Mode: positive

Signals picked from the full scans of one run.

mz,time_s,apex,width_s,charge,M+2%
158.961,789,2.9e1,14,-,-
186.978,789,2.4e1,4,-,-
113.017,789,3.0e1,18,-,-
101.075,789,1.8e1,6,-,-
140.957,789,1.3e1,4,-,-
100.515,791,4.7e1,5,-,-
145.951,791,2.0e1,6,-,-
113.969,791,2.4e1,8,-,-
140.994,793,3.3e1,4,-,-
182.964,793,3.0e1,5,-,-
419.245,794,2.3e1,6,-,-
142.989,794,1.8e1,6,-,-
457.206,794,7.6e1,10,-,-
435.227,794,7.0e1,9,-,-
491.136,794,5.8e1,10,-,-
869.421,794,2.8e1,7,-,-
263.226,795,4.6e1,6,-,-
435.221,795,6.7e1,13,-,-
184.983,796,4.8e1,7,-,-
243.875,797,2.0e1,7,-,-
223.987,797,1.9e1,8,-,-
101.014,798,1.4e1,4,-,-
143.965,798,4.7e1,8,-,-
493.136,798,2.2e1,4,-,-
154.972,798,1.7e1,6,-,-
100.013,798,1.3e1,6,-,-
423.097,799,1.2e1,4,-,-
110.022,799,2.1e1,15,-,-
158.000,799,1.6e1,8,-,-
241.876,800,2.2e1,12,-,-
263.227,801,2.9e1,2,-,-
165.986,801,1.7e1,6,-,-
245.870,801,1.6e1,3,-,-
491.146,801,3.2e1,6,-,-
156.988,801,1.1e1,9,-,-
100.019,802,1.6e1,7,-,-
353.251,802,3.3e1,4,-,-
113.967,802,1.9e1,9,-,-
143.962,803,4.4e1,13,-,-
158.960,803,1.9e1,3,-,-
